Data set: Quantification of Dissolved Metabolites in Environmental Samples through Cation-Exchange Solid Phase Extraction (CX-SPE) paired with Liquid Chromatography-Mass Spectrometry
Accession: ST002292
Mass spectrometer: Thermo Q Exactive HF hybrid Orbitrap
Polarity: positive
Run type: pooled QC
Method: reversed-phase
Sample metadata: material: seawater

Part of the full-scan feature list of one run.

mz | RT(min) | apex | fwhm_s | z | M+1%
212.059 | 1.35 | 6.9e4 | 3 | - | -
270.155 | 1.35 | 5.8e5 | 3 | 1 | 12
138.555 | 1.35 | 9.8e4 | 3 | - | -
99.014 | 1.35 | 8.5e4 | 4 | - | -
149.027 | 1.35 | 8.4e4 | 6 | - | -
148.523 | 1.35 | 7.3e4 | 25 | - | -
222.076 | 1.36 | 1.2e5 | 2 | - | -
233.152 | 1.36 | 2.0e5 | 3 | - | -
244.986 | 1.36 | 1.5e5 | 3 | - | -
267.134 | 1.36 | 1.2e5 | 3 | - | -
222.488 | 1.36 | 1.1e5 | 8 | - | -
162.055 | 1.36 | 8.3e4 | 2 | - | -
381.992 | 1.36 | 7.1e4 | 3 | - | -
312.970 | 1.36 | 6.6e4 | 3 | - | -
312.012 | 1.37 | 5.9e5 | 3 | 1 | 11
339.032 | 1.37 | 5.1e5 | 3 | 1 | 14
150.085 | 1.37 | 2.7e5 | 3 | 1 | 17
243.098 | 1.37 | 2.4e5 | 3 | - | -
316.016 | 1.37 | 1.9e5 | 3 | - | -
353.038 | 1.37 | 1.5e5 | 3 | - | -
326.001 | 1.37 | 1.1e5 | 3 | - | -
142.098 | 1.37 | 1.0e5 | 3 | - | -
340.965 | 1.37 | 9.0e4 | 3 | - | -
117.055 | 1.37 | 8.7e4 | 3 | - | -
279.995 | 1.37 | 8.3e4 | 3 | - | -
187.050 | 1.37 | 7.8e4 | 3 | - | -
218.048 | 1.37 | 7.0e4 | 2 | - | -
344.011 | 1.37 | 6.5e4 | 3 | - | -
336.994 | 1.37 | 6.2e5 | 3 | 1 | 12
116.017 | 1.37 | 4.7e5 | 3 | - | -
298.006 | 1.37 | 2.7e5 | 3 | - | -
330.022 | 1.37 | 2.4e5 | 3 | - | -
497.036 | 1.37 | 2.4e5 | 2 | - | -
367.027 | 1.37 | 2.0e5 | 3 | - | -
332.999 | 1.37 | 1.8e5 | 3 | - | -
182.053 | 1.37 | 1.8e5 | 3 | - | -
173.081 | 1.37 | 1.7e5 | 5 | - | -
265.080 | 1.37 | 1.3e5 | 3 | - | -
125.071 | 1.37 | 1.3e5 | 5 | - | -
305.044 | 1.37 | 1.2e5 | 3 | - | -
304.023 | 1.37 | 1.2e5 | 2 | - | -
183.102 | 1.37 | 1.0e5 | 3 | - | -
353.997 | 1.37 | 1.0e5 | 3 | - | -
327.050 | 1.37 | 6.6e4 | 2 | - | -
327.039 | 1.38 | 1.5e5 | 3 | - | -
110.522 | 1.38 | 1.3e5 | 3 | - | -
170.545 | 1.38 | 1.2e5 | 3 | - | -
252.144 | 1.38 | 9.9e4 | 3 | - | -
378.021 | 1.38 | 9.3e4 | 2 | - | -
157.086 | 1.38 | 8.6e4 | 4 | - | -
221.092 | 1.38 | 8.2e4 | 7 | - | -
245.096 | 1.38 | 7.8e4 | 178 | - | -
208.133 | 1.38 | 1.4e5 | 4 | - | -
153.055 | 1.38 | 7.9e4 | 13 | - | -
248.051 | 1.38 | 7.2e4 | 39 | - | -
394.989 | 1.39 | 7.5e4 | 3 | - | -
164.046 | 1.39 | 7.4e4 | 2 | - | -
137.046 | 1.39 | 3.9e5 | 3 | - | -
135.081 | 1.39 | 2.0e5 | 3 | - | -
210.044 | 1.39 | 1.1e5 | 4 | - | -
99.014 | 1.39 | 8.4e4 | 2 | - | -
97.040 | 1.39 | 8.3e4 | 3 | - | -
188.128 | 1.39 | 7.6e4 | 6 | - | -
324.202 | 1.39 | 6.8e4 | 3 | - | -
149.023 | 1.40 | 3.2e5 | 20 | - | -
143.070 | 1.40 | 1.3e5 | 5 | - | -
283.104 | 1.40 | 1.1e5 | 2 | - | -
183.015 | 1.40 | 1.0e5 | 3 | - | -
186.113 | 1.40 | 9.1e4 | 4 | - | -
147.055 | 1.40 | 7.5e4 | 3 | - | -
183.989 | 1.40 | 8.8e4 | 22 | - | -
296.171 | 1.40 | 7.1e4 | 3 | - | -
113.060 | 1.41 | 3.8e5 | 5 | - | -
489.532 | 1.41 | 1.2e5 | 3 | 2 | 38
512.535 | 1.41 | 1.1e5 | 2 | - | -
134.036 | 1.41 | 1.0e5 | 3 | - | -
242.011 | 1.41 | 7.0e4 | 2 | - | -
197.941 | 1.41 | 3.6e5 | 3 | - | -
127.039 | 1.41 | 2.2e5 | 3 | - | -
173.081 | 1.41 | 1.5e5 | 2 | - | -
226.039 | 1.41 | 1.5e5 | 3 | - | -
176.092 | 1.42 | 1.4e5 | 3 | - | -
141.055 | 1.42 | 9.3e4 | 10 | - | -
129.055 | 1.42 | 8.8e4 | 9 | - | -
230.048 | 1.43 | 3.7e5 | 2 | - | -
110.522 | 1.43 | 1.4e5 | 2 | - | -
226.053 | 1.43 | 1.2e5 | 256 | - | -
174.055 | 1.43 | 1.1e5 | 3 | - | -
99.014 | 1.43 | 8.5e4 | 3 | - | -
159.065 | 1.43 | 7.5e4 | 3 | - | -
155.045 | 1.44 | 9.1e4 | 3 | - | -
391.039 | 1.44 | 8.7e4 | 2 | - | -
231.170 | 1.44 | 7.0e4 | 3 | - | -
157.086 | 1.44 | 6.4e4 | 4 | - | -
350.012 | 1.44 | 9.6e4 | 3 | - | -
160.133 | 1.44 | 7.7e4 | 3 | - | -
172.133 | 1.45 | 3.1e5 | 6 | - | -
236.165 | 1.45 | 7.2e4 | 4 | - | -
119.090 | 1.45 | 7.2e4 | 122 | - | -
180.102 | 1.46 | 2.1e5 | 4 | - | -
110.522 | 1.46 | 1.4e5 | 2 | - | -
330.212 | 1.46 | 1.3e5 | 3 | - | -
218.092 | 1.46 | 1.1e5 | 3 | - | -
202.144 | 1.46 | 8.1e4 | 5 | - | -
139.087 | 1.46 | 6.8e4 | 3 | - | -
130.065 | 1.47 | 4.2e5 | 4 | 1 | 10
183.149 | 1.47 | 8.5e4 | 3 | - | -
142.086 | 1.47 | 1.5e5 | 4 | - | -
155.118 | 1.47 | 1.2e5 | 3 | - | -
157.086 | 1.47 | 9.7e4 | 3 | - | -
135.055 | 1.48 | 9.7e4 | 3 | - | -
155.070 | 1.48 | 1.4e5 | 4 | - | -
229.155 | 1.48 | 1.0e5 | 5 | - | -
238.165 | 1.48 | 8.8e4 | 3 | - | -
193.107 | 1.48 | 7.6e4 | 3 | - | -
210.134 | 1.48 | 7.5e4 | 3 | - | -
146.060 | 1.49 | 2.7e5 | 2 | - | -
125.060 | 1.49 | 1.5e5 | 5 | - | -
200.005 | 1.49 | 8.1e4 | 3 | - | -
250.033 | 1.49 | 6.4e4 | 3 | - | -
127.076 | 1.50 | 2.1e5 | 4 | - | -
198.149 | 1.50 | 1.6e5 | 4 | - | -
171.065 | 1.50 | 1.0e5 | 5 | - | -
180.990 | 1.50 | 9.8e4 | 342 | - | -
157.086 | 1.50 | 8.4e4 | 2 | - | -
128.107 | 1.50 | 2.3e5 | 10 | - | -
253.118 | 1.51 | 8.3e4 | 4 | - | -
231.120 | 1.51 | 1.7e5 | 3 | - | -
152.071 | 1.51 | 1.2e5 | 4 | - | -
226.165 | 1.51 | 1.1e5 | 3 | - | -
99.014 | 1.51 | 1.1e5 | 11 | - | -
209.139 | 1.52 | 3.2e5 | 3 | - | -
254.196 | 1.52 | 1.6e5 | 3 | - | -
210.149 | 1.52 | 1.4e5 | 4 | - | -
195.123 | 1.52 | 6.9e4 | 5 | - | -
223.118 | 1.52 | 6.6e4 | 4 | - | -
268.176 | 1.53 | 7.3e4 | 4 | - | -
179.128 | 1.53 | 2.5e5 | 3 | - | -
224.186 | 1.53 | 1.1e5 | 3 | - | -
201.110 | 1.53 | 8.1e4 | 3 | - | -
169.086 | 1.53 | 7.7e4 | 22 | - | -
110.522 | 1.54 | 1.5e5 | 5 | - | -
240.144 | 1.54 | 9.4e4 | 3 | - | -
245.100 | 1.54 | 7.9e4 | 3 | - | -
215.023 | 1.54 | 7.0e4 | 9 | - | -
196.155 | 1.54 | 9.3e4 | 3 | - | -
223.108 | 1.54 | 7.2e4 | 5 | - | -
157.086 | 1.54 | 7.2e4 | 2 | - | -
170.118 | 1.55 | 4.7e5 | 3 | 1 | 10
216.159 | 1.55 | 1.0e5 | 5 | - | -
147.102 | 1.56 | 1.0e5 | 3 | - | -
245.150 | 1.57 | 7.2e4 | 3 | - | -
131.070 | 1.57 | 8.6e4 | 11 | - | -
141.091 | 1.58 | 2.6e5 | 4 | - | -
131.107 | 1.58 | 1.8e5 | 4 | - | -
117.091 | 1.58 | 1.3e5 | 3 | - | -
113.096 | 1.58 | 1.8e5 | 3 | - | -
166.144 | 1.58 | 1.1e5 | 5 | - | -
231.971 | 1.59 | 1.2e5 | 77 | - | -
173.129 | 1.59 | 9.2e4 | 3 | - | -
185.117 | 1.59 | 9.7e4 | 14 | - | -
163.050 | 1.60 | 2.5e5 | 3 | - | -
167.107 | 1.60 | 2.2e5 | 15 | - | -
248.186 | 1.60 | 1.5e5 | 11 | - | -
135.055 | 1.60 | 7.0e4 | 4 | - | -
225.110 | 1.60 | 1.1e5 | 11 | - | -
268.050 | 1.60 | 8.2e4 | 10 | - | -
131.061 | 1.61 | 6.5e4 | 8 | - | -
220.082 | 1.62 | 3.8e5 | 3 | - | -
206.102 | 1.62 | 2.6e5 | 9 | - | -
110.522 | 1.62 | 1.8e5 | 2 | - | -
231.170 | 1.62 | 8.8e4 | 4 | - | -
229.069 | 1.62 | 6.8e4 | 10 | - | -
225.037 | 1.62 | 6.5e4 | 2 | - | -
248.113 | 1.62 | 2.1e5 | 3 | - | -
158.118 | 1.62 | 1.4e5 | 5 | - | -
167.045 | 1.62 | 8.4e4 | 3 | - | -
96.081 | 1.62 | 8.1e4 | 4 | - | -
155.042 | 1.62 | 7.0e4 | 11 | - | -
110.060 | 1.63 | 3.8e5 | 7 | - | -
136.073 | 1.63 | 2.2e5 | 4 | - | -
189.076 | 1.63 | 1.0e5 | 8 | - | -
171.065 | 1.63 | 9.1e4 | 7 | - | -
161.065 | 1.63 | 6.7e4 | 3 | - | -
159.149 | 1.63 | 1.6e5 | 4 | - | -
321.131 | 1.64 | 7.6e4 | 4 | - | -
113.006 | 1.64 | 7.1e4 | 3 | - | -
101.024 | 1.65 | 5.3e5 | 3 | - | -
211.058 | 1.65 | 3.0e5 | 9 | 1 | 12
226.039 | 1.65 | 1.8e5 | 3 | - | -
218.139 | 1.65 | 1.4e5 | 4 | - | -
235.040 | 1.65 | 1.3e5 | 3 | - | -
154.086 | 1.65 | 1.2e5 | 4 | - | -
172.097 | 1.65 | 1.0e5 | 3 | - | -
131.534 | 1.65 | 9.3e4 | 3 | - | -
154.550 | 1.65 | 9.0e4 | 2 | - | -
198.008 | 1.65 | 9.0e4 | 4 | - | -
242.011 | 1.65 | 6.9e4 | 3 | - | -
129.055 | 1.65 | 3.5e5 | 3 | - | -
237.124 | 1.65 | 1.6e5 | 4 | - | -
134.036 | 1.65 | 1.2e5 | 3 | - | -
147.065 | 1.65 | 9.2e4 | 3 | - | -
217.039 | 1.65 | 8.6e4 | 4 | - | -
231.018 | 1.65 | 8.0e4 | 3 | - | -
207.044 | 1.65 | 6.4e4 | 4 | - | -
133.086 | 1.66 | 3.6e5 | 4 | - | -
169.047 | 1.66 | 8.2e4 | 4 | - | -
229.126 | 1.66 | 6.6e4 | 6 | - | -
204.087 | 1.66 | 3.3e5 | 3 | - | -
232.118 | 1.66 | 1.8e5 | 3 | - | -
110.522 | 1.66 | 1.7e5 | 2 | - | -
234.134 | 1.67 | 1.7e5 | 10 | - | -
222.489 | 1.67 | 7.8e4 | 2 | - | -
143.534 | 1.67 | 7.5e4 | 9 | - | -
360.223 | 1.67 | 6.8e4 | 5 | - | -
174.055 | 1.67 | 3.6e5 | 4 | - | -
351.033 | 1.67 | 1.1e5 | 3 | - | -
182.118 | 1.67 | 9.6e4 | 6 | - | -
392.059 | 1.67 | 8.0e4 | 3 | - | -
342.213 | 1.68 | 2.2e5 | 3 | - | -
107.086 | 1.68 | 1.2e5 | 5 | - | -
297.155 | 1.68 | 2.0e5 | 3 | 1 | 19
110.522 | 1.68 | 1.4e5 | 1 | - | -
319.136 | 1.68 | 1.4e5 | 3 | - | -
178.107 | 1.68 | 1.2e5 | 3 | - | -
286.051 | 1.69 | 2.0e5 | 3 | - | -
236.186 | 1.69 | 1.2e5 | 4 | - | -
111.969 | 1.69 | 2.1e5 | 216 | - | -
191.128 | 1.69 | 1.3e5 | 3 | - | -
489.040 | 1.69 | 6.6e4 | 6 | - | -
136.112 | 1.70 | 1.8e5 | 5 | - | -
213.110 | 1.70 | 1.6e5 | 4 | - | -
111.044 | 1.70 | 3.0e5 | 4 | - | -
127.075 | 1.70 | 7.3e4 | 2 | - | -
112.076 | 1.71 | 3.7e5 | 5 | - | -
308.171 | 1.72 | 8.3e4 | 3 | - | -
223.154 | 1.72 | 7.7e4 | 6 | - | -
258.170 | 1.72 | 3.8e5 | 3 | 1 | 13
110.522 | 1.72 | 1.5e5 | 2 | - | -
136.039 | 1.72 | 1.2e5 | 3 | - | -
192.138 | 1.72 | 9.6e4 | 4 | - | -
190.144 | 1.72 | 8.7e4 | 4 | - | -
147.055 | 1.73 | 3.4e5 | 3 | - | -
139.050 | 1.73 | 2.0e5 | 4 | - | -
97.515 | 1.73 | 1.0e5 | 131 | - | -
189.066 | 1.74 | 1.4e5 | 4 | - | -
136.051 | 1.74 | 1.0e5 | 3 | - | -
245.136 | 1.74 | 8.2e4 | 5 | - | -
184.133 | 1.75 | 5.8e5 | 4 | 1 | 11
156.049 | 1.75 | 8.2e4 | 5 | - | -
222.488 | 1.75 | 6.6e4 | 15 | - | -
213.074 | 1.75 | 3.9e5 | 3 | - | -
151.531 | 1.75 | 2.8e5 | 3 | - | -
191.091 | 1.75 | 1.9e5 | 6 | - | -
236.149 | 1.75 | 1.8e5 | 3 | - | -
142.526 | 1.75 | 8.7e4 | 3 | - | -
220.097 | 1.75 | 8.4e4 | 3 | - | -
340.197 | 1.75 | 8.4e4 | 2 | - | -
270.065 | 1.75 | 8.0e4 | 4 | - | -
144.541 | 1.75 | 7.6e4 | 3 | - | -
208.118 | 1.75 | 7.2e4 | 4 | - | -
173.081 | 1.75 | 6.9e4 | 3 | - | -
227.053 | 1.76 | 6.3e5 | 3 | 1 | 9
205.071 | 1.76 | 3.8e5 | 3 | 1 | 10
250.129 | 1.76 | 2.3e5 | 3 | - | -
156.138 | 1.76 | 1.7e5 | 3 | - | -
110.522 | 1.76 | 1.5e5 | 4 | - | -
125.060 | 1.76 | 1.4e5 | 4 | - | -
261.028 | 1.76 | 1.3e5 | 3 | - | -
243.018 | 1.76 | 1.1e5 | 3 | - | -
193.144 | 1.76 | 4.8e5 | 6 | 1 | 9
101.024 | 1.76 | 4.4e5 | 3 | - | -
119.034 | 1.76 | 2.8e5 | 3 | - | -
284.044 | 1.76 | 2.7e5 | 3 | - | -
300.017 | 1.76 | 1.4e5 | 3 | - | -
105.055 | 1.76 | 1.1e5 | 3 | - | -
238.201 | 1.77 | 4.6e5 | 5 | 1 | 16
149.023 | 1.77 | 2.7e5 | 5 | - | -
163.039 | 1.77 | 2.4e5 | 3 | - | -
210.170 | 1.77 | 1.3e5 | 5 | - | -
173.081 | 1.77 | 7.2e4 | 4 | - | -
120.081 | 1.77 | 1.8e5 | 4 | - | -
166.086 | 1.77 | 1.3e5 | 6 | - | -
317.111 | 1.77 | 7.1e4 | 4 | - | -
197.129 | 1.79 | 1.6e5 | 3 | - | -
113.060 | 1.80 | 2.7e5 | 7 | - | -
154.086 | 1.81 | 1.8e5 | 3 | - | -
149.023 | 1.81 | 2.8e5 | 4 | - | -
110.522 | 1.81 | 1.4e5 | 4 | - | -
151.073 | 1.82 | 7.3e4 | 2 | - | -
129.091 | 1.83 | 5.4e5 | 4 | 1 | 9
111.081 | 1.83 | 3.8e5 | 4 | - | -
138.055 | 1.83 | 3.5e5 | 3 | - | -
117.103 | 1.83 | 2.4e5 | 5 | - | -
127.076 | 1.83 | 1.2e5 | 7 | - | -
171.101 | 1.83 | 7.2e4 | 3 | - | -
168.138 | 1.83 | 7.0e4 | 5 | - | -
374.239 | 1.84 | 1.5e5 | 3 | - | -
137.076 | 1.84 | 1.1e5 | 3 | - | -
151.075 | 1.84 | 8.2e4 | 5 | - | -
286.070 | 1.84 | 7.6e4 | 3 | - | -
97.065 | 1.84 | 2.9e5 | 5 | - | -
489.040 | 1.84 | 8.5e4 | 3 | - | -
111.117 | 1.84 | 7.2e4 | 3 | - | -
211.058 | 1.85 | 1.6e5 | 3 | - | -
234.134 | 1.86 | 3.2e5 | 3 | 1 | 14
163.050 | 1.86 | 2.7e5 | 3 | - | -
206.102 | 1.86 | 2.6e5 | 3 | - | -
232.120 | 1.86 | 1.2e5 | 13 | - | -
99.014 | 1.86 | 1.1e5 | 18 | - | -
110.522 | 1.87 | 1.6e5 | 7 | - | -
112.076 | 1.88 | 2.3e5 | 4 | - | -
165.091 | 1.88 | 9.1e4 | 11 | - | -
183.102 | 1.88 | 3.1e5 | 7 | 1 | 11
246.170 | 1.88 | 1.9e5 | 4 | - | -
140.071 | 1.88 | 7.0e4 | 4 | - | -
171.101 | 1.89 | 7.4e4 | 4 | - | -
127.075 | 1.90 | 1.6e5 | 3 | - | -
171.102 | 1.90 | 8.3e4 | 4 | - | -
116.107 | 1.91 | 2.7e5 | 4 | - | -
204.087 | 1.91 | 2.2e5 | 3 | - | -
147.055 | 1.91 | 8.9e4 | 4 | - | -
172.133 | 1.91 | 1.9e5 | 3 | - | -
127.076 | 1.91 | 1.5e5 | 2 | - | -
167.068 | 1.91 | 9.3e4 | 4 | - | -
139.075 | 1.92 | 1.8e5 | 4 | - | -
289.050 | 1.92 | 7.2e4 | 3 | - | -
178.970 | 1.92 | 6.8e4 | 3 | - | -
146.060 | 1.92 | 1.8e5 | 4 | - | -
174.113 | 1.92 | 1.8e5 | 3 | - | -
259.115 | 1.92 | 1.2e5 | 4 | - | -
144.081 | 1.92 | 9.5e4 | 4 | - | -
157.086 | 1.93 | 2.6e5 | 4 | - | -
148.522 | 1.93 | 1.5e5 | 4 | - | -
202.144 | 1.93 | 1.0e5 | 3 | - | -
254.160 | 1.93 | 1.0e5 | 3 | - | -
99.014 | 1.93 | 9.7e4 | 2 | - | -
237.133 | 1.93 | 8.6e4 | 3 | - | -
282.191 | 1.93 | 6.6e4 | 3 | - | -
159.092 | 1.94 | 9.2e4 | 4 | - | -
111.021 | 1.94 | 2.6e5 | 124 | - | -
270.191 | 1.95 | 2.2e5 | 4 | 1 | 17
160.030 | 1.95 | 1.4e5 | 3 | - | -
253.165 | 1.95 | 1.6e5 | 4 | - | -
127.075 | 1.95 | 1.5e5 | 2 | - | -
298.223 | 1.95 | 1.3e5 | 4 | - | -
275.147 | 1.96 | 2.3e5 | 4 | - | -
131.118 | 1.96 | 1.6e5 | 4 | - | -
99.081 | 1.96 | 9.1e4 | 8 | - | -
210.113 | 1.96 | 7.5e4 | 7 | - | -
266.160 | 1.97 | 6.8e4 | 3 | - | -
99.014 | 1.98 | 1.1e5 | 3 | - | -
203.139 | 1.99 | 1.2e5 | 4 | - | -
284.171 | 1.99 | 9.9e4 | 4 | - | -
227.175 | 1.99 | 2.6e5 | 4 | 1 | 20
127.075 | 1.99 | 1.3e5 | 2 | - | -
152.071 | 2.00 | 8.8e4 | 5 | - | -
137.060 | 2.00 | 7.6e4 | 5 | - | -
190.107 | 2.01 | 9.4e4 | 3 | - | -
218.139 | 2.01 | 8.4e4 | 7 | - | -
155.070 | 2.01 | 1.4e5 | 5 | - | -
110.522 | 2.02 | 1.6e5 | 5 | - | -
228.105 | 2.02 | 2.0e5 | 6 | - | -
155.154 | 2.03 | 4.3e5 | 8 | - | -
165.568 | 2.03 | 2.4e5 | 3 | - | -
139.091 | 2.03 | 2.1e5 | 3 | - | -
142.552 | 2.03 | 1.2e5 | 4 | - | -
257.076 | 2.03 | 8.9e4 | 3 | - | -
170.105 | 2.04 | 4.9e5 | 3 | 1 | 16
152.095 | 2.04 | 4.1e5 | 3 | 1 | 15
154.060 | 2.04 | 3.4e5 | 3 | 2 | 15
253.055 | 2.04 | 2.1e5 | 3 | - | -
294.081 | 2.04 | 2.0e5 | 3 | - | -
167.034 | 2.04 | 1.0e5 | 5 | - | -
132.075 | 2.04 | 1.0e5 | 3 | - | -
189.066 | 2.04 | 1.0e5 | 4 | - | -
192.087 | 2.04 | 9.2e4 | 3 | - | -
133.547 | 2.04 | 7.4e4 | 2 | - | -
231.083 | 2.04 | 7.2e4 | 3 | - | -
145.055 | 2.04 | 2.4e5 | 3 | - | -
190.078 | 2.04 | 2.2e5 | 3 | - | -
187.144 | 2.04 | 2.2e5 | 3 | - | -
264.144 | 2.04 | 1.6e5 | 3 | - | -
123.097 | 2.04 | 1.4e5 | 3 | - | -
153.557 | 2.04 | 8.8e4 | 3 | - | -
153.041 | 2.04 | 8.8e4 | 3 | - | -
122.090 | 2.04 | 6.8e4 | 2 | - | -
269.027 | 2.04 | 6.6e4 | 3 | - | -
271.065 | 2.05 | 1.0e5 | 3 | - | -
101.060 | 2.05 | 1.8e5 | 7 | - | -
246.008 | 2.05 | 7.7e4 | 5 | - | -
199.094 | 2.07 | 1.3e5 | 4 | - | -
177.112 | 2.07 | 7.3e4 | 3 | - | -
110.522 | 2.08 | 1.5e5 | 2 | - | -
198.149 | 2.08 | 2.0e5 | 9 | 1 | 13
127.076 | 2.09 | 1.1e5 | 11 | - | -
110.522 | 2.10 | 1.6e5 | 4 | - | -
184.540 | 2.10 | 1.3e5 | 74 | - | -
327.202 | 2.11 | 6.0e5 | 4 | 1 | 17
105.034 | 2.11 | 1.7e5 | 4 | - | -
